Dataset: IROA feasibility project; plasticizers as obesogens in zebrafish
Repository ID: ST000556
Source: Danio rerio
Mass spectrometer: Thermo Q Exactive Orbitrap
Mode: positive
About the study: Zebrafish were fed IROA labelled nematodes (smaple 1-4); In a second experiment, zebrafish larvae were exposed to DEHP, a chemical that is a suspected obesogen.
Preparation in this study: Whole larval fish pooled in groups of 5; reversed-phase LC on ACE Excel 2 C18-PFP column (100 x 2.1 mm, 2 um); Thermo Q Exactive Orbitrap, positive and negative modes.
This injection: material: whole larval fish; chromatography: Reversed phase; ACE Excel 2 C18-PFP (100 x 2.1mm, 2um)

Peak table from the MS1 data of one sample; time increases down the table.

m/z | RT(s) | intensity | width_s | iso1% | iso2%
405.261 | 986 | 4.4e4 | 5 | 27 | -
446.338 | 987 | 5.4e4 | 22 | - | -
95.060 | 987 | 6.1e4 | 36 | - | -
462.360 | 987 | 2.4e5 | 23 | 28 | -
179.070 | 989 | 5.4e4 | 3 | - | -
507.384 | 993 | 7.5e4 | 47 | - | -
167.033 | 998 | 1.1e5 | 6 | 10 | -
85.076 | 998 | 8.3e4 | 1 | - | -
71.086 | 998 | 7.3e4 | 7 | - | -
84.058 | 998 | 5.1e4 | 58 | - | -
279.158 | 998 | 2.2e5 | 6 | - | -
429.240 | 998 | 7.1e4 | 6 | 28 | 11
113.132 | 998 | 5.1e4 | 7 | - | -
436.340 | 998 | 1.1e5 | 6 | 29 | -
422.327 | 999 | 6.8e4 | 6 | 31 | -
190.050 | 999 | 4.7e4 | 5 | 9 | -
90.526 | 1001 | 7.8e4 | 9 | - | -
85.076 | 1001 | 9.1e4 | 1 | - | -
371.100 | 1002 | 1.9e5 | 3 | 30 | 20
223.063 | 1002 | 1.4e5 | 3 | - | -
445.120 | 1002 | 1.0e5 | 3 | 43 | 26
633.150 | 1002 | 2.5e5 | 3 | 54 | 44
402.357 | 1002 | 4.6e4 | 5 | 38 | -
485.400 | 1004 | 1.6e5 | 50 | - | -
486.404 | 1006 | 5.9e4 | 49 | - | -
721.572 | 1008 | 5.4e4 | 22 | - | -
226.179 | 1009 | 6.3e4 | 3 | 16 | -
228.195 | 1010 | 5.4e4 | 3 | - | -
130.061 | 1011 | 4.7e4 | 71 | - | -
143.081 | 1012 | 3.5e5 | 158 | - | -
177.113 | 1012 | 6.4e4 | 55 | - | -
81.520 | 1012 | 4.9e4 | 2 | - | -
82.945 | 1012 | 4.8e4 | 30 | - | -
165.113 | 1014 | 2.4e5 | 71 | - | -
123.092 | 1014 | 1.3e5 | 26 | - | -
111.066 | 1014 | 1.3e5 | 21 | - | -
122.096 | 1014 | 4.4e4 | 20 | - | -
114.091 | 1014 | 5.1e4 | 75 | - | -
194.118 | 1015 | 5.6e4 | 33 | - | -
133.076 | 1015 | 5.5e4 | 22 | - | -
84.081 | 1015 | 4.3e4 | 68 | - | -
167.100 | 1015 | 8.1e4 | 114 | - | -
782.566 | 1016 | 5.4e4 | 35 | - | -
80.948 | 1016 | 1.4e5 | 45 | - | -
330.204 | 1017 | 8.7e4 | 37 | - | -
699.593 | 1017 | 7.0e4 | 25 | - | -
102.074 | 1017 | 2.4e5 | 55 | - | -
90.526 | 1017 | 7.3e4 | 5 | - | -
94.065 | 1018 | 9.0e4 | 25 | - | -
72.081 | 1018 | 6.8e4 | 22 | - | -
88.076 | 1018 | 2.1e5 | 29 | - | -
108.081 | 1018 | 8.1e4 | 21 | - | -
74.096 | 1019 | 8.2e4 | 108 | - | -
71.060 | 1019 | 6.8e4 | 77 | - | -
216.922 | 1019 | 1.1e5 | 27 | - | -
122.547 | 1019 | 1.1e5 | 20 | - | -
81.520 | 1019 | 5.0e4 | 3 | - | -
141.102 | 1019 | 4.7e4 | 31 | - | -
158.964 | 1019 | 4.5e4 | 35 | - | -
226.951 | 1019 | 1.2e5 | 29 | - | -
289.177 | 1019 | 4.6e4 | 25 | 17 | -
146.980 | 1020 | 2.3e5 | 38 | - | -
104.107 | 1020 | 1.3e5 | 29 | - | -
107.967 | 1020 | 9.8e4 | 76 | - | -
353.218 | 1020 | 6.5e4 | 24 | - | -
206.140 | 1020 | 6.2e4 | 28 | - | -
112.087 | 1021 | 3.5e5 | 1 | - | -
151.097 | 1021 | 1.5e5 | 1 | - | -
115.086 | 1021 | 1.1e5 | 1 | - | -
86.060 | 1021 | 1.0e5 | 1 | - | -
142.097 | 1021 | 8.2e4 | 1 | - | -
175.098 | 1021 | 7.8e4 | 1 | - | -
129.066 | 1021 | 6.7e4 | 15 | - | -
117.066 | 1021 | 2.7e5 | 2 | - | -
154.098 | 1021 | 1.5e5 | 3 | - | -
127.086 | 1021 | 8.3e4 | 2 | - | -
150.103 | 1021 | 7.6e4 | 4 | - | -
76.039 | 1021 | 5.6e4 | 2 | - | -
74.060 | 1021 | 3.1e5 | 26 | - | -
97.052 | 1021 | 1.5e5 | 2 | - | -
135.066 | 1021 | 1.4e5 | 6 | - | -
177.077 | 1021 | 1.3e5 | 4 | - | -
114.068 | 1021 | 1.1e5 | 3 | - | -
169.085 | 1021 | 8.0e4 | 2 | - | -
188.092 | 1021 | 6.2e4 | 4 | - | -
141.079 | 1021 | 5.9e4 | 2 | - | -
72.068 | 1021 | 5.9e4 | 3 | - | -
160.074 | 1022 | 3.2e5 | 2 | - | -
162.090 | 1022 | 1.5e5 | 2 | - | -
165.078 | 1022 | 1.3e5 | 3 | - | -
73.052 | 1022 | 2.8e5 | 4 | - | -
100.063 | 1022 | 2.6e5 | 4 | - | -
152.082 | 1022 | 2.5e5 | 5 | - | -
138.102 | 1022 | 2.4e5 | 3 | - | -
178.084 | 1022 | 1.4e5 | 6 | - | -
139.074 | 1022 | 8.3e4 | 3 | - | -
137.094 | 1022 | 7.6e4 | 5 | - | -
72.044 | 1022 | 3.9e5 | 4 | - | -
80.050 | 1022 | 2.6e5 | 4 | - | -
159.066 | 1022 | 2.5e5 | 6 | - | -
200.093 | 1022 | 2.3e5 | 5 | - | -
147.067 | 1022 | 1.2e5 | 6 | - | -
146.071 | 1022 | 1.1e5 | 4 | - | -
150.090 | 1022 | 8.8e4 | 2 | - | -
119.060 | 1022 | 7.9e4 | 28 | - | -
181.108 | 1022 | 6.3e4 | 2 | - | -
164.106 | 1022 | 4.4e4 | 3 | - | -
173.082 | 1022 | 1.5e5 | 8 | - | -
81.065 | 1022 | 1.4e5 | 2 | - | -
100.052 | 1022 | 1.3e5 | 4 | - | -
109.063 | 1023 | 3.3e5 | 5 | - | -
106.040 | 1023 | 1.1e5 | 4 | - | -
187.098 | 1023 | 6.1e4 | 3 | - | -
136.050 | 1023 | 3.1e5 | 4 | - | -
215.116 | 1023 | 2.6e5 | 6 | 14 | -
94.040 | 1023 | 6.5e4 | 3 | - | -
84.044 | 1023 | 3.5e5 | 5 | - | -
191.092 | 1023 | 2.4e5 | 4 | - | -
122.047 | 1023 | 2.4e5 | 4 | - | -
140.058 | 1023 | 2.3e5 | 5 | - | -
161.094 | 1023 | 2.1e5 | 3 | - | -
109.039 | 1023 | 2.1e5 | 5 | - | -
81.025 | 1023 | 1.4e5 | 3 | - | -
194.116 | 1023 | 1.1e5 | 4 | - | -
120.067 | 1023 | 1.1e5 | 5 | - | -
166.085 | 1023 | 1.8e5 | 5 | - | -
199.085 | 1023 | 1.8e5 | 4 | - | -
81.063 | 1023 | 1.1e5 | 1 | - | -
85.053 | 1023 | 7.6e4 | 5 | - | -
137.058 | 1023 | 6.4e4 | 6 | - | -
214.108 | 1023 | 5.7e4 | 5 | - | -
141.066 | 1023 | 7.6e4 | 3 | - | -
183.064 | 1023 | 7.0e4 | 4 | - | -
139.069 | 1023 | 6.9e4 | 5 | - | -
115.050 | 1024 | 1.5e5 | 6 | - | -
176.044 | 1024 | 4.6e4 | 2 | - | -
175.086 | 1024 | 2.0e5 | 5 | - | -
85.059 | 1024 | 1.6e5 | 7 | - | -
181.099 | 1024 | 4.5e4 | 2 | - | -
180.089 | 1024 | 1.3e5 | 8 | - | -
99.081 | 1024 | 5.4e4 | 1 | - | -
104.037 | 1024 | 1.7e5 | 5 | - | -
225.098 | 1024 | 9.0e4 | 6 | - | -
122.084 | 1025 | 6.6e4 | 6 | - | -
221.122 | 1025 | 4.9e4 | 4 | - | -
166.061 | 1025 | 1.7e5 | 5 | - | -
168.089 | 1025 | 1.3e5 | 6 | - | -
127.063 | 1025 | 6.0e4 | 2 | - | -
148.074 | 1025 | 2.4e5 | 8 | - | -
134.060 | 1025 | 1.5e5 | 7 | - | -
248.113 | 1025 | 9.1e4 | 6 | - | -
174.149 | 1025 | 7.2e4 | 1 | - | -
82.042 | 1026 | 2.0e5 | 9 | - | -
166.108 | 1026 | 1.2e5 | 7 | - | -
109.065 | 1026 | 2.5e5 | 6 | 8 | -
123.043 | 1026 | 1.9e5 | 2 | - | -
191.112 | 1026 | 4.9e4 | 5 | - | -
100.039 | 1026 | 3.3e5 | 5 | - | -
149.035 | 1027 | 1.4e5 | 2 | - | -
125.034 | 1027 | 8.9e4 | 5 | - | -
176.044 | 1027 | 5.9e4 | 3 | - | -
149.023 | 1027 | 4.7e4 | 4 | - | -
150.066 | 1027 | 2.1e5 | 9 | - | -
108.099 | 1027 | 1.6e5 | 2 | - | -
80.037 | 1027 | 1.9e5 | 1 | - | -
161.138 | 1027 | 9.8e4 | 1 | - | -
108.040 | 1027 | 1.6e5 | 1 | - | -
149.132 | 1027 | 9.8e4 | 1 | - | -
244.138 | 1027 | 9.0e4 | 6 | - | -
107.033 | 1027 | 6.2e4 | 1 | - | -
135.038 | 1028 | 1.2e5 | 2 | - | -
94.029 | 1028 | 5.0e4 | 1 | - | -
91.029 | 1028 | 3.1e5 | 3 | - | -
113.066 | 1028 | 2.6e5 | 7 | - | -
149.129 | 1028 | 1.7e5 | 7 | - | -
99.051 | 1028 | 1.4e5 | 5 | - | -
151.082 | 1029 | 4.6e4 | 6 | - | -
177.102 | 1029 | 1.6e5 | 9 | - | -
148.082 | 1029 | 1.6e5 | 8 | - | -
189.109 | 1029 | 6.3e4 | 1 | - | -
207.087 | 1030 | 1.3e5 | 7 | - | -
178.108 | 1030 | 6.1e4 | 3 | - | -
113.060 | 1030 | 5.6e4 | 5 | - | -
95.024 | 1030 | 5.6e4 | 2 | - | -
163.089 | 1030 | 1.1e5 | 7 | - | -
118.052 | 1030 | 5.7e4 | 6 | - | -
135.037 | 1030 | 2.7e5 | 7 | - | -
108.099 | 1030 | 6.2e4 | 2 | - | -
176.167 | 1031 | 4.9e4 | 2 | - | -
120.091 | 1031 | 5.2e4 | 1 | - | -
95.050 | 1031 | 1.5e5 | 7 | - | -
133.059 | 1031 | 1.1e5 | 3 | - | -
120.021 | 1031 | 5.0e4 | 5 | - | -
175.098 | 1031 | 1.5e5 | 5 | - | -
85.042 | 1031 | 5.7e4 | 1 | - | -
163.082 | 1031 | 4.6e4 | 5 | - | -
161.071 | 1032 | 3.0e5 | 7 | - | -
149.031 | 1032 | 9.2e4 | 3 | - | -
124.076 | 1033 | 1.8e5 | 12 | - | -
123.114 | 1033 | 9.9e4 | 8 | - | -
